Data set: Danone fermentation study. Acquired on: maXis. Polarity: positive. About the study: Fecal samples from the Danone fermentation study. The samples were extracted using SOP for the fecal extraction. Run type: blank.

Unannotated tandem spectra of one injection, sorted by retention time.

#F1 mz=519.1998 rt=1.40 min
111.8926|7
137.0789|6
149.0601|6
166.0952|6
173.0492|8
175.1264|8
180.1145|7
187.0673|8
195.0988|8
197.0247|6
205.0832|11
216.0709|6
227.1305|7
229.1491|11
231.0963|7
258.1125|6
260.9481|6
316.1864|5
317.1014|6
321.1169|5
337.0427|5
337.1065|100
338.1092|26
360.1175|7
365.1409|10
378.1317|6
382.9850|8
419.0574|6
427.0719|6
429.1857|5
432.0968|12
435.0813|5
438.6764|9
462.2066|5
498.5037|6
499.7815|5

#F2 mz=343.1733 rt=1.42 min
105.0335|20
125.0981|3
125.9727|2
149.0631|3
150.9880|2
159.0896|2
163.0139|2
163.0491|3
163.0762|100
164.0427|3
164.0723|12
172.9919|2
177.0582|2
183.1082|6
187.1118|2
191.9923|3
195.0551|2
209.1372|2
211.0307|2
215.0702|2
215.9664|2
229.1585|5
231.0462|3
234.0249|3
245.0702|3
267.1049|2
268.0424|3
270.9174|2
277.8622|2
277.9943|2
281.1413|3
291.1147|3
295.0504|2
308.2954|2
324.1788|2
341.0999|2

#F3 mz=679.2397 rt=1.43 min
142.1846|3
185.1339|2
201.1205|2
221.0981|2
243.1106|3
255.8722|4
270.0861|2
275.1209|2
318.9382|2
328.0698|2
334.9716|2
337.1065|50
337.2404|2
338.0739|2
338.1087|21
349.0341|2
365.0597|5
365.1364|100
366.1440|13
366.8434|2
367.0901|2
367.1419|5
369.0279|3
377.0935|2
393.9951|3
416.0788|2
442.9692|2
493.1974|2
494.9992|3
527.4479|3
533.5075|2
540.9728|2
545.1935|2
545.9331|2
595.1482|3
676.2424|2

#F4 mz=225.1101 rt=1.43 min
85.0654|7
91.0561|5
105.0348|10
105.0783|16
124.0750|15
145.0209|9
151.1096|6
156.0991|5
159.9704|5
160.9874|8
163.0780|9
164.0187|6
169.0894|10
179.0708|10
184.0705|9
188.8602|9
202.9721|9
205.0161|7
206.0830|7
216.0721|10
225.1119|100

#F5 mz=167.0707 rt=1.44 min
84.9611|31
94.0406|9
105.0372|8
120.0217|9
120.0808|7
120.8500|8
120.9838|8
122.0370|7
123.0400|12
124.0539|7
125.9873|22
131.0721|6
134.9752|11
135.0284|7
138.0500|20
142.9688|12
143.0396|13
143.9959|25
144.9676|15
145.0300|8
157.0781|6
159.1199|6
162.0126|11
167.0712|100

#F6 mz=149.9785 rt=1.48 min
77.0387|3
84.9724|4
105.0351|28
107.0509|4
117.0409|5
128.0111|5
132.0058|5
134.9526|5
149.9787|100

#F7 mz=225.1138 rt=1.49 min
81.0338|59
84.9608|64
86.0953|64
95.0491|62
102.9748|50
105.0306|100
114.0731|50
115.0504|67
118.0857|45
121.1018|67
122.8991|40
126.0606|48
130.0493|88
147.1083|62
149.0901|62
150.9862|40
163.0321|52
164.0749|57
185.0786|62
187.1072|57
188.0332|83
193.0448|57
199.1397|76
207.1000|62
207.1368|71
220.0450|50
223.0296|43

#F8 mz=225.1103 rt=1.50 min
81.0729|8
95.0869|7
105.0328|5
107.0383|6
136.0518|5
141.9611|5
159.9658|5
162.1000|5
166.0626|6
169.1152|6
177.9780|5
178.0881|6
180.1150|5
189.0368|5
190.9600|6
202.0467|5
205.0655|9
207.0640|6
207.1075|8
210.0772|7
214.9379|8
216.0341|5
225.1094|100

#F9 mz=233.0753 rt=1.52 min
83.0598|42
105.0371|41
138.0626|22
152.0721|27
167.0678|24
170.0956|22
171.0370|22
174.0719|28
184.9353|27
188.0724|19
191.0309|30
197.0155|58
197.1156|18
199.0941|31
209.0641|91
215.0297|100
215.1317|19
217.1044|28
225.0870|29

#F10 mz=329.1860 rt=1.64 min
98.9874|5
116.0655|6
121.0312|6
129.0532|45
129.1019|6
130.0219|6
130.0578|9
148.9648|11
149.0603|100
151.0391|23
152.0326|8
154.9466|5
155.0061|6
164.0746|5
165.0298|8
165.0564|5
171.1137|5
182.0977|6
199.1363|6
203.1113|5
211.1467|6
212.0852|6
214.0506|5
218.0205|5
223.0945|66
224.0983|14
245.0208|5
251.0090|5
267.1089|6
284.1557|5
288.1109|6
292.0927|5
311.0469|6
311.1033|6
327.1838|8
329.1859|81

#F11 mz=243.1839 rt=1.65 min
81.0725|2
88.0410|3
95.0873|5
97.0277|2
99.0951|2
102.0915|34
103.0969|3
123.1185|16
125.0428|2
128.1027|3
129.0532|2
129.1007|3
144.0442|2
151.0722|2
154.9785|4
161.1098|2
163.0802|2
165.1096|3
175.0320|2
181.0421|2
183.0679|2
186.1550|3
188.1186|3
190.0767|2
190.9626|2
199.9174|2
201.0578|2
207.0990|2
207.1398|2
208.0570|2
216.0726|3
220.0385|2
227.1354|2
228.0428|2
233.0624|2
243.1841|100

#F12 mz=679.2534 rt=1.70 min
149.0630|4
182.0491|2
199.0680|2
237.0376|3
249.1186|2
263.1172|2
265.0692|4
270.0957|3
275.0429|2
282.9781|2
303.0367|2
309.0612|2
318.3163|4
337.1047|51
337.8488|2
338.1083|10
361.3633|2
365.0517|2
365.1377|100
366.0343|2
366.0910|2
366.1413|28
366.3716|2
367.1445|2
368.0488|2
373.0349|2
398.8106|2
479.1865|3
499.9601|2
510.1161|2
525.2448|2
530.5854|5
531.1416|2
597.6068|2
625.2213|4
671.0248|2
